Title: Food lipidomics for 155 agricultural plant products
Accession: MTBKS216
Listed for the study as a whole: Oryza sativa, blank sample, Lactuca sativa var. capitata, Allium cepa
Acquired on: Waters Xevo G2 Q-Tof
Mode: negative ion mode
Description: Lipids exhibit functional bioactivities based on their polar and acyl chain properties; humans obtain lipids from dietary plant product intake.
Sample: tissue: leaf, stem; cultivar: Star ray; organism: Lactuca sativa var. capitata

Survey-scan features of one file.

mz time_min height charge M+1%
956.778 7.55 1.9e2 - -
871.631 7.56 3.0e2 - -
675.599 7.56 2.2e2 - -
972.755 7.56 2.1e2 - -
674.603 7.56 1.9e2 - -
698.493 7.56 1.7e2 - -
672.468 7.56 6.6e2 - -
802.558 7.57 2.6e2 - -
976.829 7.57 2.3e2 - -
106.043 7.57 1.8e2 - -
758.452 7.57 1.8e2 - -
685.621 7.57 1.7e2 - -
843.609 7.57 1.5e2 - -
937.542 7.57 4.6e2 - -
142.881 7.57 3.9e2 - -
1090.862 7.57 3.3e2 - -
857.678 7.57 2.7e2 - -
1423.953 7.57 1.5e2 - -
739.438 7.57 2.7e2 - -
969.784 7.58 5.5e2 - -
673.596 7.58 3.4e2 - -
1443.935 7.58 2.1e2 - -
824.538 7.58 1.8e2 - -
1445.947 7.58 3.8e2 - -
791.425 7.59 3.4e2 - -
729.421 7.59 3.2e2 - -
870.604 7.59 2.4e2 - -
946.739 7.59 1.6e2 - -
723.981 7.59 1.8e2 - -
1091.869 7.59 1.7e2 - -
144.883 7.59 3.1e2 - -
952.545 7.59 3.1e2 - -
756.461 7.59 2.5e2 - -
562.525 7.59 2.2e2 - -
162.841 7.59 2.2e2 - -
1444.947 7.59 2.1e2 - -
137.009 7.59 2.1e2 - -
142.885 7.59 1.9e2 - -
286.757 7.59 1.7e2 - -
670.461 7.60 6.2e2 - -
975.813 7.60 1.7e2 - -
561.530 7.61 4.0e2 - -
673.481 7.61 5.5e2 - -
957.772 7.62 1.7e2 - -
187.943 7.62 1.6e2 - -
938.539 7.62 6.6e2 - -
197.811 7.62 4.2e2 - -
1448.959 7.62 3.8e2 - -
1445.939 7.63 3.4e2 - -
195.811 7.63 3.2e2 - -
826.572 7.63 2.0e2 - -
756.451 7.63 2.6e2 - -
1446.971 7.63 2.4e2 - -
769.434 7.64 3.7e2 - -
670.468 7.64 2.6e2 - -
723.985 7.64 1.6e2 - -
696.469 7.64 6.9e2 1 72
802.561 7.66 1.9e2 - -
826.554 7.66 1.7e2 - -
939.536 7.66 2.2e2 - -
182.835 7.66 2.1e2 - -
937.532 7.67 5.0e2 - -
793.440 7.67 3.0e2 - -
1445.965 7.67 2.6e2 - -
747.600 7.67 1.6e2 - -
1449.995 7.67 1.6e2 - -
199.807 7.67 3.6e2 - -
956.787 7.67 3.3e2 - -
870.628 7.67 3.3e2 - -
221.840 7.68 4.8e2 - -
110.036 7.68 2.6e2 - -
669.617 7.68 1.8e2 - -
199.805 7.69 5.5e2 - -
144.880 7.69 4.7e2 - -
127.050 7.69 2.0e2 - -
694.461 7.69 5.4e2 - -
123.056 7.69 2.0e2 - -
951.493 7.70 2.6e2 - -
589.569 7.70 1.9e2 - -
1446.948 7.70 3.0e2 1 63
672.467 7.71 6.3e2 - -
633.621 7.71 1.9e2 - -
137.024 7.71 1.5e2 - -
692.445 7.71 3.3e2 - -
187.945 7.71 3.1e2 - -
562.565 7.71 2.5e2 - -
746.592 7.71 2.4e2 - -
697.460 7.72 3.7e2 - -
938.536 7.72 2.6e2 - -
195.807 7.72 1.6e2 - -
320.718 7.72 4.4e2 - -
969.786 7.72 3.2e2 1 71
142.879 7.73 4.0e2 - -
134.038 7.73 2.7e2 - -
673.477 7.73 2.9e2 - -
958.778 7.73 2.7e2 - -
124.054 7.74 2.3e2 - -
970.793 7.75 2.2e2 - -
758.472 7.76 1.7e2 - -
106.040 7.76 1.8e2 - -
231.933 7.76 2.2e2 - -
187.942 7.76 2.2e2 - -
199.804 7.77 3.9e2 - -
197.810 7.78 5.8e2 - -
195.811 7.78 5.2e2 - -
160.841 7.78 2.0e2 - -
123.054 7.79 2.6e2 - -
793.429 7.79 1.8e2 - -
255.821 7.79 2.1e2 - -
142.886 7.80 2.6e2 - -
756.439 7.80 1.5e2 - -
563.579 7.80 2.0e2 - -
939.533 7.81 2.2e2 - -
975.813 7.81 3.2e2 - -
110.032 7.81 3.1e2 - -
957.778 7.81 3.0e2 - -
697.478 7.82 5.6e2 - -
139.006 7.82 2.0e2 - -
127.053 7.82 1.7e2 - -
691.435 7.83 3.3e2 - -
769.456 7.84 2.6e2 - -
747.613 7.84 2.2e2 - -
815.399 7.84 1.9e2 - -
959.746 7.85 4.0e2 - -
123.058 7.85 2.2e2 - -
137.011 7.85 4.2e2 - -
969.770 7.86 4.5e2 - -
707.467 7.86 2.7e2 - -
673.490 7.86 2.4e2 - -
107.020 7.86 1.7e2 - -
751.641 7.86 3.2e2 - -
756.452 7.86 2.8e2 - -
758.466 7.86 1.8e2 - -
195.803 7.87 4.3e2 - -
791.426 7.87 1.8e2 - -
142.883 7.89 2.6e2 - -
672.467 7.90 5.9e2 - -
951.519 7.90 2.4e2 - -
672.476 7.90 5.8e2 - -
322.718 7.90 3.2e2 - -
938.535 7.90 3.2e2 1 75
657.613 7.91 3.1e2 - -
691.433 7.91 2.8e2 - -
107.021 7.91 2.7e2 - -
984.768 7.91 2.4e2 - -
692.435 7.91 2.3e2 - -
718.599 7.91 2.3e2 - -
813.361 7.91 1.7e2 - -
1118.902 7.92 3.4e2 - -
195.811 7.92 2.6e2 - -
793.430 7.92 1.9e2 - -
136.047 7.93 2.0e2 - -
756.455 7.93 2.9e2 1 54
997.811 7.93 1.9e2 - -
1117.901 7.94 4.3e2 - -
657.615 7.94 3.5e2 - -
124.050 7.94 1.8e2 - -
983.798 7.95 4.8e2 - -
791.411 7.95 2.4e2 - -
961.765 7.96 6.1e2 - -
136.052 7.96 2.7e2 - -
134.037 7.96 2.4e2 - -
691.436 7.96 5.0e2 - -
694.453 7.96 4.7e2 - -
123.056 7.96 3.0e2 - -
1018.825 7.96 1.5e2 - -
962.776 7.97 3.7e2 - -
324.717 7.97 2.5e2 - -
988.790 7.98 3.0e2 - -
870.627 7.98 1.9e2 - -
142.881 7.98 2.2e2 - -
961.775 7.98 6.0e2 - -
485.278 7.98 2.2e2 - -
656.607 7.99 5.6e2 - -
144.879 7.99 2.5e2 - -
791.405 8.00 2.8e2 - -
756.437 8.00 1.8e2 - -
669.449 8.01 6.6e2 - -
694.465 8.01 4.0e2 - -
691.430 8.01 3.6e2 - -
123.059 8.01 3.1e2 - -
711.654 8.01 2.5e2 - -
121.039 8.01 2.0e2 - -
672.479 8.01 6.4e2 - -
195.810 8.02 2.7e2 - -
197.804 8.02 2.3e2 - -
749.624 8.02 1.8e2 - -
697.480 8.02 5.4e2 - -
106.044 8.02 3.4e2 - -
758.440 8.02 2.8e2 - -
324.714 8.02 2.6e2 - -
1018.843 8.02 2.2e2 - -
870.610 8.03 1.9e2 - -
224.900 8.03 1.5e2 - -
322.718 8.03 2.2e2 - -
984.782 8.04 1.9e2 - -
694.451 8.04 4.4e2 - -
195.814 8.04 4.1e2 - -
672.468 8.05 6.7e2 - -
971.780 8.05 4.2e2 - -
